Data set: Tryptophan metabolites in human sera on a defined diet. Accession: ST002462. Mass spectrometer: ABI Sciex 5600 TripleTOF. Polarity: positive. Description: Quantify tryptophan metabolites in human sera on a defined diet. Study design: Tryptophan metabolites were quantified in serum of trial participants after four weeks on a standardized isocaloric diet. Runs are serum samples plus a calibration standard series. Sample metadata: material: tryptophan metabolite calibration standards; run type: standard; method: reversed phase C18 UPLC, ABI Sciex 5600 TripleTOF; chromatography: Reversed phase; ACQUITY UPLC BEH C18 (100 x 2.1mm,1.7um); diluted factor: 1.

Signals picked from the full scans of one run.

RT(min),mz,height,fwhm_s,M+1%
11.42,367.348,1.4e2,18,-
11.42,253.210,1.4e2,51,-
11.42,121.113,1.4e2,62,-
11.42,121.039,1.3e2,21,-
11.42,111.091,1.3e2,9,-
11.42,139.052,1.3e2,14,-
11.42,128.095,1.3e2,18,-
11.42,187.981,1.2e2,16,-
11.42,119.968,1.2e2,11,-
11.42,129.080,1.2e2,28,-
11.42,196.933,1.2e2,39,-
11.42,212.905,1.2e2,25,-
11.42,270.310,1.2e2,28,-
11.42,197.141,1.1e2,16,-
11.42,164.161,1.1e2,30,-
11.42,178.177,1.1e2,11,-
11.42,307.190,1.0e2,11,-
11.42,126.067,9.5e1,25,-
11.42,141.085,8.6e1,14,-
11.42,134.086,8.4e1,39,-
11.42,156.057,7.9e1,23,-
11.42,104.964,7.9e1,39,-
11.42,100.941,7.7e1,30,-
11.42,309.207,7.1e1,21,-
11.42,158.098,7.0e1,28,-
11.42,109.091,6.6e1,23,-
11.42,116.082,5.8e1,25,-
11.46,125.111,1.2e2,16,-
11.46,241.134,1.1e2,30,-
11.46,245.112,9.1e1,32,-
11.46,209.963,8.7e1,28,-
11.46,315.220,8.2e1,18,-
11.46,142.100,7.4e1,28,-
11.46,100.121,6.3e1,21,-
11.46,95.962,5.6e1,16,-
11.46,214.919,5.6e1,25,-
11.46,139.978,5.6e1,18,-
11.46,139.091,5.6e1,25,-
11.50,258.918,1.3e2,46,-
11.50,231.106,6.7e1,23,-
